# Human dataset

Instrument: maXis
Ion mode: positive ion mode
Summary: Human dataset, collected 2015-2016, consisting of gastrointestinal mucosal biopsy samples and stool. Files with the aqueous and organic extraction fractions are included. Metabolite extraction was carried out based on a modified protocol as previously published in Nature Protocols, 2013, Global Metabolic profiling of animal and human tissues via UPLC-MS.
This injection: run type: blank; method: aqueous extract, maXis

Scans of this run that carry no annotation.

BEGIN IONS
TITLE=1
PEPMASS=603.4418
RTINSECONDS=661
603.4411 999
600.8718 97
476.8268 87
474.6806 88
403.0020 78
362.7442 78
338.1696 81
301.1359 109
281.8753 87
238.9264 87
204.0658 107
190.9986 93
158.9614 95
147.0775 94
END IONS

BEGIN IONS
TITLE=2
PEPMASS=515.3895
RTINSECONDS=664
515.3906 999
395.1278 80
377.0376 87
354.9198 90
351.7513 87
345.0987 81
333.7465 84
331.1804 90
319.8730 85
251.0658 98
248.1765 102
248.1107 97
229.0029 87
225.9091 85
END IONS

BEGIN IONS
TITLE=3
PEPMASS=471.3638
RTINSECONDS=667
471.3620 999
469.3773 102
431.9020 123
427.1398 108
368.7047 106
367.0234 136
363.2024 102
339.2231 123
293.9016 108
226.9829 167
206.9667 110
199.0287 127
184.8838 119
182.0380 138
END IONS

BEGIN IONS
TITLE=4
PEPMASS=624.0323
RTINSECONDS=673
624.0334 22
622.0289 999
558.0155 51
541.0063 16
540.0052 146
477.9883 52
475.9933 38
455.9855 34
415.9715 25
413.9764 21
393.9690 45
351.9586 17
331.9532 22
289.9429 14
END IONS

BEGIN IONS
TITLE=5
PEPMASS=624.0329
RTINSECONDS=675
624.0324 19
622.0283 999
558.0147 43
541.0072 14
540.0048 125
477.9887 49
475.9923 27
455.9876 21
415.9729 17
413.9743 23
393.9687 40
351.9592 12
331.9530 22
289.9431 13
END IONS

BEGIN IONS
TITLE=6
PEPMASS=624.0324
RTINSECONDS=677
624.0328 22
622.0290 999
558.0142 45
541.0051 14
540.0039 108
477.9876 45
475.9922 23
457.9819 11
455.9855 24
415.9707 19
413.9776 20
393.9695 29
351.9597 13
331.9529 17
END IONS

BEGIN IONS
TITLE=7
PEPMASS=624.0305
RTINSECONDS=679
624.0315 19
622.0284 999
558.0150 45
541.0046 14
540.0047 126
477.9872 52
475.9922 31
455.9853 24
415.9711 22
413.9770 20
393.9688 30
351.9584 13
331.9531 20
289.9420 12
END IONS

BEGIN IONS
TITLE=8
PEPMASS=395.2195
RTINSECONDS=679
331.1775 345
313.1641 492
199.0242 397
189.0070 732
187.0260 461
185.0095 475
176.9865 337
174.9888 999
173.0090 718
172.9911 335
170.9942 928
158.9941 599
130.9990 335
116.9708 437
END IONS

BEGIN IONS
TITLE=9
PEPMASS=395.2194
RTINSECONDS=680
313.1644 307
203.0186 337
199.0240 263
189.0044 568
185.0110 474
184.9841 581
174.9894 667
173.0096 999
170.9937 791
167.0366 340
158.9955 556
157.0163 286
152.9945 288
116.9709 339
END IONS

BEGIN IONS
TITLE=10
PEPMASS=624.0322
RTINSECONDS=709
624.0337 26
622.0290 999
558.0148 46
541.0067 12
540.0043 130
477.9880 44
475.9939 27
455.9871 25
415.9704 19
413.9756 21
393.9696 30
351.9587 13
331.9519 15
END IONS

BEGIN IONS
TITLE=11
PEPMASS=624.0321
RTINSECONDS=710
624.0342 23
622.0289 999
558.0148 48
541.0078 19
540.0048 123
477.9881 61
475.9920 36
455.9856 36
415.9721 19
413.9751 25
393.9684 32
351.9578 14
331.9525 29
289.9430 18
END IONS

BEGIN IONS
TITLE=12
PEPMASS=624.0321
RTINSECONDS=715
624.0329 24
622.0283 999
558.0137 52
541.0082 25
540.0045 125
477.9867 49
475.9918 36
455.9848 28
415.9696 21
413.9751 25
393.9695 32
351.9594 17
331.9536 19
247.9319 11
END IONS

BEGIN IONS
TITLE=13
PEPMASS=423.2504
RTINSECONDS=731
341.1986 489
213.0407 375
195.0651 453
191.0012 541
189.0048 556
185.0103 709
184.9860 640
181.0513 642
174.9892 999
173.0093 555
170.9943 474
167.0326 365
158.9941 759
157.0124 387
END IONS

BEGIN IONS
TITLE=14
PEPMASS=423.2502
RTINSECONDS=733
377.2187 557
341.1969 418
237.1115 459
201.0206 480
189.0051 999
187.0055 432
185.0094 545
184.9847 524
174.9911 936
173.0099 494
172.9906 418
170.9949 598
167.0355 509
158.9943 759
END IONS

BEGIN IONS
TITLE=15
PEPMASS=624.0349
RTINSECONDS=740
624.0369 27
622.0314 999
558.0190 39
541.0096 25
540.0081 133
477.9895 56
475.9960 31
455.9881 31
415.9725 32
413.9765 28
393.9727 43
351.9631 14
331.9546 22
289.9448 15
END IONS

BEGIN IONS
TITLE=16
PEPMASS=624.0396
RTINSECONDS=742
624.0384 19
622.0372 999
558.0215 57
541.0156 18
540.0118 147
477.9955 54
475.9978 39
455.9922 32
415.9777 22
413.9811 29
393.9739 41
351.9640 14
331.9563 19
289.9453 13
END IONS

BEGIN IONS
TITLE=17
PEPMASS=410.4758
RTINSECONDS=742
410.4759 999
367.8476 87
311.8861 106
295.1166 87
242.2863 151
239.8831 86
214.2583 120
152.9958 90
142.0037 86
135.0880 91
122.9532 91
113.9677 90
112.1248 104
110.9806 112
END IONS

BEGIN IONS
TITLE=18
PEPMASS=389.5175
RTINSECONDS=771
381.9602 106
379.1914 112
377.1967 106
361.2018 112
349.2511 103
332.8287 106
300.2121 106
279.1483 126
263.0378 105
204.8521 103
194.8933 112
174.9569 103
167.0339 191
149.0264 999
END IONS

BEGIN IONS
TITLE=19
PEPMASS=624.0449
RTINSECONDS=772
624.0451 25
622.0415 999
558.0275 48
541.0189 16
540.0178 151
477.9982 67
476.0014 37
457.9880 17
455.9938 26
415.9794 21
413.9857 22
393.9775 32
351.9652 21
331.9601 27
END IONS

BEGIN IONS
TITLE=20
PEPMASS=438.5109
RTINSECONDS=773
438.5107 999
385.8150 113
350.2874 108
334.1601 96
279.1510 97
270.3157 177
185.0226 121
167.0389 116
156.9859 105
151.1559 107
143.0155 122
131.8624 97
101.0714 96
97.9701 96
END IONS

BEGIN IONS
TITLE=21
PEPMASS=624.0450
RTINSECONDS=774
624.0453 29
622.0410 999
558.0275 42
541.0175 19
540.0151 139
477.9979 53
476.0013 51
455.9950 30
415.9800 28
413.9843 29
393.9770 33
351.9645 15
331.9590 22
289.9480 14
END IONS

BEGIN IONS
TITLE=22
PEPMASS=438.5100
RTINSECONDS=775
438.5089 999
436.4711 99
314.7769 102
299.9565 97
199.0047 104
193.0767 137
193.0518 110
188.0389 99
175.0091 97
164.9241 104
153.0927 102
140.0078 105
125.1369 102
114.9574 118
END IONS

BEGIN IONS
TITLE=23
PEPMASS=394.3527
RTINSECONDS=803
394.3532 999
324.2693 13
323.2621 61
322.2576 63
251.1677 6
184.9874 6
174.9920 8
173.0125 6
135.1014 21
134.0989 161
106.0673 14
94.0666 7
END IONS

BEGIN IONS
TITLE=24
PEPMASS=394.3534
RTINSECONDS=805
394.3533 999
324.2686 13
323.2639 40
322.2573 58
282.2241 7
135.1028 16
134.0989 155
106.0667 9
END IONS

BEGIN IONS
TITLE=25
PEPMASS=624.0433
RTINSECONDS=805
624.0436 29
622.0406 999
558.0267 36
541.0160 14
540.0154 127
477.9977 48
476.0011 34
455.9949 30
415.9785 29
413.9842 18
393.9760 40
351.9653 13
331.9587 20
289.9482 11
END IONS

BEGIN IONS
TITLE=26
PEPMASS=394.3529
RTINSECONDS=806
394.3528 999
325.2692 6
324.2653 10
323.2629 52
322.2568 62
251.1691 6
135.1009 14
134.0986 157
106.0687 5
END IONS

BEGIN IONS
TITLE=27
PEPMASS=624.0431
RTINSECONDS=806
624.0443 24
622.0396 999
558.0254 43
541.0159 16
540.0134 130
477.9968 42
476.0011 35
455.9952 31
415.9780 25
413.9812 18
393.9753 35
331.9600 19
289.9468 12
END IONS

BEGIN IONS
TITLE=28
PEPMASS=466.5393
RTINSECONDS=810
466.5396 999
464.3147 102
312.9716 96
296.3299 98
272.2411 109
200.0168 88
189.0093 88
183.0475 102
175.0041 99
173.0045 102
157.0719 94
135.1157 104
122.9751 90
101.0746 98
END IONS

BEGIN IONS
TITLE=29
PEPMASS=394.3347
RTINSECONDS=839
394.3337 999
392.3290 97
323.1222 113
322.2438 99
215.0488 97
188.9963 115
186.0376 102
185.0358 99
181.0537 115
173.0030 113
168.0377 97
146.9218 101
134.0923 115
131.0859 97
END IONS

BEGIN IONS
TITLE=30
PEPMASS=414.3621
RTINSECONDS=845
414.3619 999
412.3481 121
373.2817 76
344.2078 76
300.2216 85
276.8844 77
270.2140 73
246.1762 81
207.1275 79
184.8844 77
182.9973 83
172.1112 85
163.0685 85
95.0869 73
END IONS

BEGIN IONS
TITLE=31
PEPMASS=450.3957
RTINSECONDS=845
450.3975 999
448.3784 105
448.2744 163
447.9370 96
378.2993 100
371.2299 96
359.1660 118
351.7049 106
285.1176 125
243.1324 94
231.9754 94
190.9937 132
125.0444 98
113.0441 137
END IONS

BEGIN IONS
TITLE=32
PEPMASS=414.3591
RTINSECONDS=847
414.3611 999
399.3364 66
366.3703 78
276.7287 93
256.9323 69
248.0665 72
212.0015 67
198.0208 82
197.0904 73
157.0209 82
137.0953 66
116.0467 67
107.9647 88
104.1269 65
END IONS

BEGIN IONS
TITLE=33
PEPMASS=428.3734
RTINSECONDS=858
428.3769 999
426.3961 82
388.3572 110
357.3964 85
326.9303 75
298.7379 92
259.3266 81
231.1548 80
231.0753 97
189.9751 78
189.0011 84
161.0110 80
158.9581 144
109.0577 81
END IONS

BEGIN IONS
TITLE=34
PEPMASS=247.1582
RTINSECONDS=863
231.8667 96
217.0927 108
206.1261 84
181.0842 114
178.9931 102
178.0715 90
166.0970 133
165.1053 138
150.0504 80
149.0853 84
148.0804 275
131.0739 80
124.0827 999
107.0574 173
END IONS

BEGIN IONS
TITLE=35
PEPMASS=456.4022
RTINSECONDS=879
456.4008 999
395.1487 78
390.7711 85
387.2427 89
343.2006 80
328.0538 76
323.2008 77
271.1365 82
271.1038 88
250.1722 81
230.0996 82
213.0048 77
148.9704 78
126.0385 81
END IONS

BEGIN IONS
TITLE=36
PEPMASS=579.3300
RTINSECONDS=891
579.3235 999
506.7130 153
493.2991 168
427.0785 135
373.2241 133
344.2159 130
283.9040 143
271.9552 138
269.8646 146
228.0897 151
208.8304 128
158.9561 181
148.0039 146
107.9615 161
END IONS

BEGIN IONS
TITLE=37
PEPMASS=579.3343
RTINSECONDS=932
579.3405 999
399.1070 111
375.2320 124
374.2292 191
343.2085 111
325.2415 111
319.1546 137
299.2104 126
298.9491 122
288.1266 116
243.0802 112
241.9009 112
190.8951 105
180.8688 144
END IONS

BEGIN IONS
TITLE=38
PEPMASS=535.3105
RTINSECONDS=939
535.3134 999
533.4756 219
533.3143 150
532.4567 118
532.3824 120
507.6978 117
487.3174 153
426.8069 171
403.2173 118
399.1722 126
396.1122 118
378.8114 113
327.2246 109
323.0348 104
END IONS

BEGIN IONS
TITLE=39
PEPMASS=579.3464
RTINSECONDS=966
579.3473 999
577.5394 155
518.3042 123
397.9248 148
373.2286 157
313.1844 137
290.9840 137
284.8120 155
276.0973 153
269.8281 128
217.0430 144
158.9604 141
148.9802 123
119.0070 139
END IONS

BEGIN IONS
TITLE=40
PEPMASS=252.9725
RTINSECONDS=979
213.8869 63
211.9447 58
172.0833 54
160.9918 55
136.0050 59
133.9730 107
128.9837 60
126.9674 161
119.9559 195
118.9593 104
117.9591 999
116.9699 113
115.9636 799
101.9787 52
END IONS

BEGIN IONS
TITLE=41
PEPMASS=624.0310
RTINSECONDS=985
624.0339 25
622.0287 999
558.0146 39
541.0062 19
540.0040 125
477.9886 50
475.9914 35
455.9854 24
415.9711 24
413.9752 21
393.9707 31
351.9597 15
331.9523 19
289.9425 13
END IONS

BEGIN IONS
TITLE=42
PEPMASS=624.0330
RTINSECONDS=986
624.0335 24
622.0291 999
558.0145 52
541.0087 14
540.0046 135
477.9883 63
475.9923 30
455.9862 29
415.9712 23
413.9759 26
393.9699 37
351.9577 16
331.9516 25
269.9346 11
END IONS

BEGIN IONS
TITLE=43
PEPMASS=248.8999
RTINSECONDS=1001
238.9165 126
217.9080 121
208.9469 100
184.9644 107
174.8998 149
160.9470 110
156.8883 107
143.8550 100
133.9706 445
124.0883 207
115.9588 999
114.9568 117
113.9640 152
107.0616 103
END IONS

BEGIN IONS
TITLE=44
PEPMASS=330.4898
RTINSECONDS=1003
282.8785 222
264.8712 226
254.8820 206
246.8596 464
236.8783 309
226.8929 595
218.8659 289
208.8829 999
202.8726 337
201.8701 175
200.8647 326
190.8727 914
189.8761 260
172.8602 906
END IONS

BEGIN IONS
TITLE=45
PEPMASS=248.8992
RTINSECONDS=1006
221.8960 105
200.8916 100
194.9225 94
190.8755 129
190.0980 101
186.8696 97
168.9272 163
164.0917 109
135.9674 106
133.9695 278
124.0862 235
115.9590 999
114.9623 95
113.9654 127
END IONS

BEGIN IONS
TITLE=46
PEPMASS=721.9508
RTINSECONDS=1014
713.9505 133
711.9722 133
702.9594 170
701.9615 999
691.9272 131
684.2364 133
683.9507 157
677.9528 145
622.0291 260
565.6990 133
540.0182 143
530.6865 131
438.7186 143
302.8101 145
END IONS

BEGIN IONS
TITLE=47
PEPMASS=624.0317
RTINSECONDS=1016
624.0328 19
622.0287 999
558.0134 40
541.0070 15
540.0043 125
477.9871 49
475.9911 34
455.9849 22
415.9706 16
413.9750 22
393.9690 33
351.9582 12
331.9519 17
289.9423 12
END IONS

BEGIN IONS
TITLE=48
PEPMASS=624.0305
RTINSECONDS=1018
624.0321 20
622.0288 999
558.0140 39
541.0057 16
540.0040 129
477.9867 45
475.9915 27
455.9862 25
415.9714 15
413.9751 20
393.9694 29
351.9583 12
331.9522 17
END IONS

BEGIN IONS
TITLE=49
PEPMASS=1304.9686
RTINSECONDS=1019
1304.9602 129
713.9506 74
711.9547 151
704.9576 122
703.9560 495
702.9621 148
701.9581 999
685.9464 79
683.9414 165
622.0325 70
582.0110 69
378.8952 57
235.8935 50
182.9665 56
END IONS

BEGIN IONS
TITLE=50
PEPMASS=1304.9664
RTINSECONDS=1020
1304.9666 212
713.9551 124
711.9519 201
703.9547 635
702.9626 152
702.0494 95
701.9573 999
686.0941 85
685.9412 130
683.9506 279
682.9434 112
622.0284 89
603.0303 72
324.9043 87
END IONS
